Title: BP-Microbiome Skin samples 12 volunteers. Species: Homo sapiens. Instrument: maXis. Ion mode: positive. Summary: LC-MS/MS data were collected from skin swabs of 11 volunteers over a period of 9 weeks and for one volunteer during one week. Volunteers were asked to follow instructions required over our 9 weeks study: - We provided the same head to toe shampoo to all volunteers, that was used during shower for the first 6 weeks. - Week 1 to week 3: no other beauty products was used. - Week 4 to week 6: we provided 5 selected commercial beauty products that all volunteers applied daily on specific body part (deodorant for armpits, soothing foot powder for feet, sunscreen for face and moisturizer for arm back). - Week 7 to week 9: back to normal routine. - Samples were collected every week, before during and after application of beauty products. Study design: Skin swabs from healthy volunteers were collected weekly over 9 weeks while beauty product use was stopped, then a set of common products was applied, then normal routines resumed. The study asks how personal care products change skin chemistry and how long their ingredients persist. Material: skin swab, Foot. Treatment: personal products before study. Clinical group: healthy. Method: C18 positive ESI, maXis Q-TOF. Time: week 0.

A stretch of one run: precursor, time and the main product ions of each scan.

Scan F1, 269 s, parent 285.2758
peak	M/Z	int
1	285.2776	100
2	145.1038	54
3	235.0851	53
4	266.0149	53
5	257.1412	44
6	108.0870	43
7	247.2383	40
8	233.2295	38
9	101.0582	37
10	90.9751	35
11	125.0912	35
12	217.0735	35
13	223.2144	35
14	165.0031	33
15	173.0430	30
16	185.0406	27
17	233.2052	27
18	171.0795	26

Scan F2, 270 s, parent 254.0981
peak	M/Z	int
1	239.1503	100
2	254.0985	96
3	172.0978	41
4	191.0542	39
5	173.1189	37
6	159.1194	32
7	188.9907	29
8	213.0040	28
9	119.0841	26
10	155.1028	24
11	248.2991	23
12	235.0881	22
13	236.0248	20
14	173.0979	19
15	109.1083	18
16	195.0038	17
17	172.0507	13

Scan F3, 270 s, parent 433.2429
peak	M/Z	int
1	227.1237	100
2	416.2645	71
3	416.2376	62
4	172.1107	54
5	426.3840	54
6	249.1080	52
7	228.1359	51
8	433.2476	51
9	246.1424	47
10	335.9569	47
11	230.9973	46
12	132.1061	43
13	387.8989	42
14	125.0966	41
15	248.2365	41
16	187.1124	40
17	345.9927	40
18	245.1369	39

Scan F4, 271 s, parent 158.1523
peak	M/Z	int
1	158.1522	100
2	85.0270	20
3	95.0840	18
4	117.9609	16
5	153.9537	11

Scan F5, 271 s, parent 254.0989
peak	M/Z	int
1	254.0978	100
2	172.0958	58
3	98.9886	40
4	105.0662	37
5	221.0102	35
6	232.1016	35
7	95.0840	32
8	113.1275	29
9	195.0011	29
10	134.9639	26
11	212.0101	26
12	87.0443	25
13	212.0882	25
14	133.9635	24
15	237.2175	24
16	201.0716	22
17	195.9127	21
18	197.0747	20

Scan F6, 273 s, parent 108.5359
peak	M/Z	int
1	87.0019	100
2	106.0352	81
3	86.0069	77
4	88.0199	73
5	89.0045	71
6	90.9474	48
7	100.9084	35
8	98.9510	24

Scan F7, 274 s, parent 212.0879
peak	M/Z	int
1	212.0853	100
2	84.9592	55
3	173.0639	50
4	154.9666	45
5	172.9777	45
6	195.1176	45
7	107.0911	45
8	111.0795	44
9	169.9840	44
10	130.0840	38
11	189.9841	37
12	151.9450	30
13	177.1281	30
14	141.8463	28
15	135.1187	27
16	198.8171	27
17	153.0989	20
18	193.9226	19

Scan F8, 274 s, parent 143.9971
peak	M/Z	int
1	127.0824	100
2	125.9866	91
3	107.0808	89

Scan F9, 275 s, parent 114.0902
peak	M/Z	int
1	114.0903	100
2	96.0849	20
3	108.9734	17
4	90.0201	16
5	97.0617	13
6	98.0729	8

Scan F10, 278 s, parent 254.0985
peak	M/Z	int
1	172.0966	100
2	254.0973	88
3	173.1161	55
4	95.0878	49
5	213.1548	46
6	175.1150	40
7	126.0892	39
8	195.1405	38
9	186.1130	37
10	239.1563	33
11	87.0442	31
12	173.0952	30
13	213.0126	29
14	212.9342	27
15	249.0043	26
16	153.0964	21
17	205.1027	21
18	203.1231	17

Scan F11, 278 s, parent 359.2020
peak	M/Z	int
1	359.2022	100
2	197.0801	95
3	331.2076	88
4	233.1140	65
5	320.0657	65
6	113.0534	64
7	316.1054	58
8	101.0941	57
9	163.0350	56
10	151.0787	55
11	341.2058	54
12	135.0885	52
13	235.1002	50
14	329.9895	47
15	341.1654	43
16	117.0342	41
17	303.1457	41
18	189.1273	40

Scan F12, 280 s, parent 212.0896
peak	M/Z	int
1	130.0826	100
2	88.0766	69
3	179.0301	67
4	212.0860	64
5	85.1003	58
6	135.9634	56
7	183.1471	55
8	109.1042	47
9	187.9754	47
10	177.0936	45
11	195.1259	45
12	149.0551	41
13	122.0702	38

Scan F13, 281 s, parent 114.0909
peak	M/Z	int
1	114.0913	100
2	113.0366	16
3	113.9621	13
4	113.0979	13

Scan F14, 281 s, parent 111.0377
peak	M/Z	int
1	97.0278	100
2	88.0232	73
3	99.0108	51
4	109.0378	50
5	96.0108	45
6	106.0342	10

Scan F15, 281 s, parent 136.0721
peak	M/Z	int
1	108.7826	100

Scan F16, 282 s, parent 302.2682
peak	M/Z	int
1	266.2481	100
2	302.2724	53
3	146.0488	49
4	201.1646	47
5	250.2452	43
6	113.0619	42
7	236.2383	41
8	265.2380	38
9	97.0617	36
10	267.2487	36
11	282.9216	36
12	107.0685	35
13	167.0396	32
14	224.0856	32
15	239.1258	31
16	264.0796	30
17	135.1141	27
18	133.0836	26

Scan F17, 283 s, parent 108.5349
peak	M/Z	int
1	97.5133	100
2	88.5175	55
3	89.5097	55
4	98.5085	46
5	87.0053	36
6	98.0060	33
7	99.3152	14
8	98.0434	13

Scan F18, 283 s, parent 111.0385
peak	M/Z	int
1	97.0265	100
2	99.0131	98
3	105.0153	90
4	102.0299	88
5	82.0185	84
6	98.9609	52
7	88.0226	33

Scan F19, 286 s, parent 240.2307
peak	M/Z	int
1	240.2304	100
2	172.0993	24
3	223.0896	19
4	195.1176	18
5	143.0872	17
6	183.1740	16
7	186.0073	16
8	134.9985	13
9	109.1062	13
10	221.0781	12
11	131.0003	12
12	221.0308	9
13	144.9289	7

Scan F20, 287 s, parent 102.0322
peak	M/Z	int
1	88.0227	100
2	97.0278	80
3	100.0336	35
4	98.0296	34
5	84.9612	33

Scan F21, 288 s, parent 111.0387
peak	M/Z	int
1	88.0235	100
2	99.0083	77
3	97.0292	53
4	88.0058	40

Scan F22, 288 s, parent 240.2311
peak	M/Z	int
1	240.2287	100
2	190.0306	39
3	128.0141	37
4	153.1112	37
5	172.1028	32
6	238.0387	27
7	221.0426	27
8	205.0743	18
9	162.0618	16

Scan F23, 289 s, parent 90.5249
peak	M/Z	int
1	88.0196	100

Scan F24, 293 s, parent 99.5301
peak	M/Z	int
1	88.0231	100
2	97.0284	50
3	97.0108	48

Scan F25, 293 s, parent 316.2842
peak	M/Z	int
1	280.2602	100
2	250.2514	90
3	83.0878	51
4	217.1497	48
5	244.9960	46
6	279.2054	42
7	280.1230	41
8	280.2927	41
9	275.9431	41
10	298.2702	40
11	251.2524	38
12	271.1003	37
13	278.2455	37
14	245.0426	36
15	112.0748	32
16	290.1225	32
17	225.1581	31
18	189.0563	28

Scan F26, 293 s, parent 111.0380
peak	M/Z	int
1	109.0357	100
2	87.0035	72
3	88.0244	68
4	99.0123	64
5	94.0670	43
6	91.0245	32
7	98.8620	25

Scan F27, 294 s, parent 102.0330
peak	M/Z	int
1	97.0264	100
2	88.0218	99
3	97.0108	98
4	79.0200	69
5	84.9592	64
6	91.0264	64

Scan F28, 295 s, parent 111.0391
peak	M/Z	int
1	99.0123	100
2	97.0278	87
3	88.0238	82
4	82.0203	63
5	96.0109	44
6	111.0418	27
7	79.0200	26
8	100.0297	16

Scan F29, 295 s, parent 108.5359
peak	M/Z	int
1	89.9598	100
2	87.0035	80
3	99.9323	61

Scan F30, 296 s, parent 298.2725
peak	M/Z	int
1	280.2604	100
2	97.0989	82
3	167.1165	65
4	278.2462	61
5	251.2523	60
6	260.2394	58
7	281.2602	57
8	212.9555	55
9	247.2414	55
10	216.2220	53
11	167.1422	49
12	281.9125	49
13	161.1344	47
14	213.0765	47
15	250.2576	46
16	278.8500	45
17	264.2377	44
18	282.2631	44

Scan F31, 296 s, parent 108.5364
peak	M/Z	int
1	98.5095	100
2	90.5263	46
3	97.5126	40
4	99.5074	38
5	88.0225	37

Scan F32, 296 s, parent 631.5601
peak	M/Z	int
1	280.2610	100
2	316.2837	80
3	317.2871	54
4	243.0643	44
5	421.2437	44
6	354.8942	44
7	335.2102	42
8	298.1033	41
9	298.2749	41
10	414.1337	37
11	371.2073	36
12	470.0878	35
13	233.1808	35
14	268.9181	35
15	348.8643	34
16	420.9092	34
17	338.2672	33
18	593.3116	33

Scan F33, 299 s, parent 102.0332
peak	M/Z	int
1	100.0330	100
2	79.0169	57
3	88.0225	57
4	97.0262	52
5	97.1361	16

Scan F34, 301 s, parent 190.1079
peak	M/Z	int
1	155.1275	100
2	152.0823	99
3	130.0896	87
4	172.9750	71
5	154.9654	70
6	132.0879	65
7	167.9606	57
8	87.0461	51
9	116.9805	39

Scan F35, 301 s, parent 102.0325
peak	M/Z	int
1	97.0277	100
2	79.0200	86
3	83.0515	67
4	88.0207	62
5	90.8784	15

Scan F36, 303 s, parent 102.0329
peak	M/Z	int
1	88.0215	100
2	99.0221	43
3	97.0315	34
4	84.9610	27
5	97.1106	13

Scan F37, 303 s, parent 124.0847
peak	M/Z	int
1	124.0843	100
2	82.0230	26
3	90.0201	24
4	113.0365	24
5	88.0188	23

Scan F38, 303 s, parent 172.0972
peak	M/Z	int
1	172.0982	100
2	115.0533	65
3	87.0479	61
4	155.1077	50
5	97.9883	49
6	137.0806	49
7	148.9944	35
8	114.0894	33
9	125.0578	31
10	131.9462	31
11	155.1275	12
12	152.9513	9

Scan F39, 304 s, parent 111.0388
peak	M/Z	int
1	88.0225	100
2	87.0042	44
3	79.0164	39
4	99.0479	35
5	99.0122	34
6	97.0294	28
7	108.0477	23
8	108.0208	22
9	97.9292	17
10	99.1231	8

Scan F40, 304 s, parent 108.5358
peak	M/Z	int
1	87.0031	100
2	95.0083	90
3	98.0141	90
4	90.9442	75
5	98.0335	34

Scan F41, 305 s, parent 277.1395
peak	M/Z	int
1	198.0162	100
2	84.9647	98
3	261.1863	95
4	231.1695	91
5	113.0915	88
6	223.1698	82
7	250.9531	82
8	252.9568	82
9	200.9700	79
10	218.0000	79
11	114.0873	77
12	257.2400	73
13	207.1377	71
14	249.0577	71
15	187.1586	70
16	133.0675	62
17	277.1365	55
18	273.8763	43

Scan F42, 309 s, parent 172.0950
peak	M/Z	int
1	156.0425	100
2	172.0980	80
3	158.0280	51
4	147.0354	50
5	114.0894	46
6	87.0406	45
7	89.9409	44
8	161.0512	42
9	111.0795	40
10	154.9741	39
11	130.9594	38
12	148.9774	36
13	153.9759	27
14	154.9543	21
15	105.9237	13

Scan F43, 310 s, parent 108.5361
peak	M/Z	int
1	98.5117	100
2	97.5135	54
3	97.5324	27
4	98.5599	22
5	98.5757	7
6	99.2123	5
7	77.6897	2

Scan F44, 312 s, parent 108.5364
peak	M/Z	int
1	98.0128	100
2	106.0343	69
3	90.9449	43

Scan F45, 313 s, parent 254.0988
peak	M/Z	int
1	172.0960	100
2	254.0987	65
3	169.0032	18
4	216.9390	18
5	191.0654	18
6	235.2001	17
7	241.0542	17
8	246.9229	16
9	186.0942	16
10	219.8916	16
11	197.1055	15
12	97.0637	14
13	239.1474	14
14	213.0129	13
15	173.1007	12
16	236.9360	12
17	170.9808	9

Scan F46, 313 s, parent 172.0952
peak	M/Z	int
1	87.0425	100
2	172.0939	48
3	149.9375	45
4	152.9318	42
5	153.9439	38
6	167.0165	37
7	97.9923	36
8	107.0850	26
9	131.9327	25
10	153.1237	17

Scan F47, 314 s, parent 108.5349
peak	M/Z	int
1	98.0336	100
2	96.0128	72
3	97.9923	64
4	90.9468	63
5	97.0245	59
6	96.0986	53
7	81.0313	31

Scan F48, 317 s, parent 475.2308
peak	M/Z	int
1	249.1074	100
2	142.9494	15
3	191.0241	15
4	292.0525	14
5	358.2166	14
6	250.1240	12
7	251.1990	12
8	227.1372	11
9	245.1378	11
10	383.1021	11
11	226.0988	11
12	266.1642	10
13	271.0971	10
14	329.1345	10
15	473.3307	9
16	287.2785	9
17	430.9157	9
18	380.3173	9

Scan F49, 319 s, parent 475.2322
peak	M/Z	int
1	249.1071	100
2	473.3053	81
3	443.2575	68
4	247.1294	57
5	231.1051	52
6	231.1670	48
7	367.1859	47
8	413.1844	44
9	437.2533	44
10	385.1598	43
11	441.3658	40
12	267.1936	39
13	135.0750	37
14	273.1738	37
15	417.1743	37
16	467.8200	37
17	349.2030	36
18	191.1782	35

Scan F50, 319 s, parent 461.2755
peak	M/Z	int
1	227.1293	100
2	153.0967	48
3	443.2637	45
4	97.1206	41
5	416.1720	36
6	217.1413	35
7	171.1023	31
8	273.1781	31
9	353.2229	31
10	402.9005	30
11	401.9354	28
12	382.1304	27
13	169.9687	26
14	218.1472	26
15	189.1073	25
16	97.0991	25
17	245.1345	25
18	401.7242	25

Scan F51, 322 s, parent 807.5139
peak	M/Z	int
1	393.3102	100
2	394.3132	27
3	335.3047	25
4	268.2611	14
5	437.1944	13
6	269.2609	7
7	290.2403	7
8	88.0264	6
9	768.1636	6
10	283.1593	6
11	391.3053	6
12	262.2030	6
13	335.1052	5
14	335.3283	5
15	320.2548	5
16	292.7530	5
17	335.9500	5
18	695.2363	5

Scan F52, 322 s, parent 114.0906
peak	M/Z	int
1	114.0912	100
2	101.0004	23

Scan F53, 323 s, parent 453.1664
peak	M/Z	int
1	453.1620	100
2	288.6819	25
3	335.2964	17
4	387.0929	17
5	268.2569	16
6	339.2370	16
7	411.1537	16
8	451.3737	16
9	212.0984	16
10	269.2639	16
11	297.1089	16
12	331.1789	15
13	437.2028	15
14	140.0620	15
15	451.3145	14
16	302.1985	14
17	170.1188	13
18	260.1658	13

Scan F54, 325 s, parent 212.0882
peak	M/Z	int
1	212.0857	100
2	195.0122	36
3	175.1494	35
4	145.1013	34
5	166.1569	32
6	194.0030	29
7	130.0805	23
8	195.1149	23
9	195.1399	21
10	193.0019	16

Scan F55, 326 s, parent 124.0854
peak	M/Z	int
1	124.0871	100
2	79.0183	31
3	114.1235	14

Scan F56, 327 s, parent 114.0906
peak	M/Z	int
1	114.0914	100
2	109.0192	13

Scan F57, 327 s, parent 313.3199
peak	M/Z	int
1	313.3171	100
2	268.2631	72
3	151.9795	17
4	279.2337	16
5	269.2723	14
6	125.0935	13
7	297.2016	13
8	294.0264	13
9	293.1782	12
10	234.9360	12
11	119.0798	12
12	280.2131	12
13	185.8774	11
14	193.1926	11
15	246.2986	11
16	255.1180	11
17	269.0488	11
18	174.8943	9

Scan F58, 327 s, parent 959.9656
peak	M/Z	int
1	959.9730	100
2	590.5507	65
3	450.9475	63
4	639.0592	52
5	190.0418	49
6	861.2742	47
7	298.1140	44
8	133.0103	42
9	394.3706	38
10	185.0192	38
11	312.1983	38
12	891.9026	38
13	156.0377	37
14	393.3035	37
15	530.1498	36
16	814.1042	36
17	662.7692	35
18	799.9462	34

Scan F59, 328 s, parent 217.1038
peak	M/Z	int
1	217.1001	100
2	156.0749	52
3	206.1178	47
4	163.1140	42
5	175.9607	41
6	173.0040	37
7	156.9828	26
8	158.0856	25
9	176.0900	22
10	192.9716	20
11	209.2491	5

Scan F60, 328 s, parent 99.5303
peak	M/Z	int
1	97.0276	100
2	79.0200	96
3	88.0226	55
4	79.0889	8

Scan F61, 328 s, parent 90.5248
peak	M/Z	int
1	88.0206	100
2	79.0165	42
3	82.5342	35
4	90.5245	30
5	77.0357	17
6	80.3759	10
7	88.7328	10

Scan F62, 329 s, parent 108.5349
peak	M/Z	int
1	98.0100	100
2	97.0265	79
3	105.9790	64
4	97.9903	62

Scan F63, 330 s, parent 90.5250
peak	M/Z	int
1	88.0252	100
2	79.0147	49
3	90.5264	42
4	86.6349	15

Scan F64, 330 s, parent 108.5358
peak	M/Z	int
1	87.0033	100
2	86.0254	88
3	96.0109	88

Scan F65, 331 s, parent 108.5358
peak	M/Z	int
1	98.5117	100
2	96.0070	44
3	97.5186	41
4	99.5134	33
5	98.6388	19
6	98.5599	14
7	99.5293	6
8	99.0974	6

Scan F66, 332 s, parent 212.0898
peak	M/Z	int
1	212.0860	100
2	130.0843	66
3	164.8424	38
4	193.1594	35
5	100.0218	34
6	115.9978	34
7	140.1114	34
8	142.9613	32
9	195.1205	31
10	93.0691	31
11	210.0262	27
12	98.9708	26
13	151.9794	24
14	173.1503	24
15	82.9411	23
16	133.9658	21
17	193.1926	21
18	137.0970	17

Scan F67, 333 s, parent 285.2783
peak	M/Z	int
1	285.2743	100
2	268.1494	65
3	247.2433	60
4	224.2433	55
5	214.0061	52
6	227.1701	52
7	186.9276	49
8	89.0608	47
9	197.2003	40
10	115.0363	39
11	267.0924	39
12	270.7371	39
13	283.0151	39
14	149.1303	38
15	215.2002	38
16	265.0010	33
17	107.0808	15
18	283.1356	15

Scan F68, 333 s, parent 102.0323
peak	M/Z	int
1	79.0172	100
2	97.0243	63
3	88.0304	42
4	84.9629	30
5	100.0356	25

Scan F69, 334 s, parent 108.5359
peak	M/Z	int
1	96.0089	100
2	87.0009	88
3	98.0131	82
4	97.0245	31

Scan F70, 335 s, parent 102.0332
peak	M/Z	int
1	79.0182	100
2	97.0265	89
3	88.0235	87
4	100.0306	50
5	84.9572	36
6	89.1227	25

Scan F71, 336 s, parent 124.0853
peak	M/Z	int
1	124.0854	100
2	91.0264	33
3	89.0233	26

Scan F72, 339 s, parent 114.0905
peak	M/Z	int
1	114.0901	100
2	100.0296	17

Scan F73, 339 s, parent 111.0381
peak	M/Z	int
1	83.0515	100
2	111.0386	90
3	88.0034	83
4	88.0215	77
5	93.9590	77
6	97.0303	77
7	91.0225	74
8	98.0099	70
9	87.0090	57

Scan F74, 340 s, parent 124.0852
peak	M/Z	int
1	124.0870	100
2	80.9614	44
3	100.0307	40
4	88.0225	36
5	92.0191	35
6	79.0182	33
7	88.9519	32
8	109.0294	31
9	83.0605	29
10	97.0420	17
